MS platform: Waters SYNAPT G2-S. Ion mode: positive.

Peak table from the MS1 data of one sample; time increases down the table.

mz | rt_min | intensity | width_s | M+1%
467.276 | 9.14 | 3.5e2 | 6 | -
494.348 | 9.14 | 2.9e2 | 12 | -
357.203 | 9.17 | 1.2e3 | 8 | -
489.288 | 9.17 | 6.1e2 | 27 | -
441.296 | 9.17 | 5.6e2 | 21 | -
591.218 | 9.17 | 4.3e2 | 31 | -
820.661 | 9.17 | 4.2e2 | 6 | -
350.255 | 9.17 | 4.1e2 | 32 | -
522.386 | 9.17 | 3.6e2 | 18 | -
577.446 | 9.17 | 3.5e2 | 9 | -
607.459 | 9.17 | 3.1e2 | 10 | 82
325.271 | 9.19 | 2.1e3 | 5 | 23
865.681 | 9.19 | 8.7e2 | 20 | 48
838.657 | 9.19 | 5.5e2 | 22 | -
908.695 | 9.19 | 5.3e2 | 19 | -
614.474 | 9.19 | 4.4e2 | 11 | -
566.389 | 9.19 | 3.5e2 | 14 | -
337.104 | 9.20 | 3.8e2 | 15 | -
393.297 | 9.20 | 3.3e2 | 14 | -
744.543 | 9.22 | 1.5e3 | 7 | 51
788.569 | 9.22 | 1.2e3 | 4 | 39
804.602 | 9.22 | 1.2e3 | 5 | -
832.600 | 9.22 | 6.4e2 | 6 | -
395.276 | 9.22 | 5.9e2 | 6 | -
952.735 | 9.22 | 3.9e2 | 19 | -
876.622 | 9.22 | 3.8e2 | 10 | -
354.285 | 9.22 | 3.2e2 | 59 | -
765.476 | 9.22 | 3.1e2 | 11 | -
716.550 | 9.24 | 3.3e3 | 4 | 44
760.577 | 9.24 | 2.0e3 | 3 | -
864.677 | 9.24 | 1.5e3 | 13 | -
381.277 | 9.24 | 1.2e3 | 4 | -
445.263 | 9.24 | 8.2e2 | 49 | 21
788.577 | 9.24 | 8.0e2 | 11 | 60
832.591 | 9.24 | 4.5e2 | 5 | -
485.343 | 9.24 | 4.5e2 | 5 | -
441.320 | 9.24 | 4.3e2 | 6 | -
838.665 | 9.24 | 4.2e2 | 17 | -
397.249 | 9.24 | 4.0e2 | 5 | -
661.447 | 9.24 | 3.2e2 | 8 | -
672.526 | 9.26 | 4.2e3 | 3 | 35
656.493 | 9.26 | 2.3e3 | 8 | 37
700.519 | 9.26 | 2.1e3 | 8 | 47
846.651 | 9.26 | 1.5e3 | 5 | 62
902.640 | 9.26 | 1.3e3 | 5 | 50
283.262 | 9.26 | 1.0e3 | 7 | -
529.370 | 9.26 | 7.7e2 | 7 | -
545.342 | 9.26 | 6.5e2 | 6 | -
633.394 | 9.26 | 5.9e2 | 9 | -
677.422 | 9.26 | 5.6e2 | 6 | -
621.453 | 9.26 | 5.4e2 | 5 | -
550.417 | 9.26 | 5.3e2 | 14 | -
462.291 | 9.26 | 4.8e2 | 21 | -
835.515 | 9.26 | 4.5e2 | 6 | -
573.400 | 9.26 | 4.0e2 | 7 | -
579.291 | 9.26 | 3.5e2 | 13 | -
601.423 | 9.26 | 3.4e2 | 7 | -
629.503 | 9.27 | 2.3e3 | 4 | -
858.614 | 9.27 | 2.2e3 | 6 | 49
612.466 | 9.27 | 1.7e3 | 8 | 27
425.410 | 9.27 | 1.5e3 | 5 | -
589.370 | 9.27 | 9.5e2 | 5 | 21
551.414 | 9.27 | 9.5e2 | 5 | 34
568.441 | 9.27 | 9.0e2 | 6 | -
794.634 | 9.27 | 6.3e2 | 21 | -
615.390 | 9.27 | 6.1e2 | 7 | -
689.488 | 9.27 | 5.5e2 | 13 | -
640.470 | 9.27 | 2.9e2 | 8 | -
368.425 | 9.29 | 6.3e3 | 5 | 25
770.561 | 9.29 | 5.7e3 | 7 | 45
540.446 | 9.29 | 4.8e3 | 3 | 31
584.473 | 9.29 | 4.6e3 | 3 | 38
814.588 | 9.29 | 3.9e3 | 7 | 55
628.500 | 9.29 | 1.1e3 | 8 | -
328.321 | 9.29 | 1.1e3 | 7 | -
747.463 | 9.29 | 9.9e2 | 7 | 56
791.487 | 9.29 | 8.1e2 | 6 | 38
595.440 | 9.29 | 6.6e2 | 7 | -
250.177 | 9.29 | 6.6e2 | 9 | -
750.605 | 9.29 | 5.6e2 | 17 | -
605.403 | 9.29 | 4.9e2 | 7 | -
266.172 | 9.29 | 3.6e2 | 6 | -
359.105 | 9.29 | 3.5e2 | 11 | -
343.131 | 9.29 | 3.1e2 | 7 | -
661.500 | 9.29 | 3.0e2 | 15 | -
496.420 | 9.31 | 6.7e3 | 4 | 26
479.395 | 9.31 | 2.3e3 | 3 | -
511.359 | 9.31 | 1.1e3 | 5 | 36
645.459 | 9.31 | 5.6e2 | 37 | -
733.522 | 9.31 | 5.0e2 | 9 | -
150.113 | 9.31 | 3.0e2 | 38 | -
638.482 | 9.32 | 6.9e3 | 7 | 35
435.366 | 9.32 | 4.4e3 | 3 | -
452.393 | 9.32 | 3.7e3 | 3 | -
555.385 | 9.32 | 3.2e3 | 4 | -
594.455 | 9.32 | 3.1e3 | 6 | 33
309.278 | 9.32 | 2.6e3 | 7 | 19
659.411 | 9.32 | 2.3e3 | 6 | 44
577.431 | 9.32 | 2.3e3 | 7 | 44
325.271 | 9.32 | 2.3e3 | 4 | -
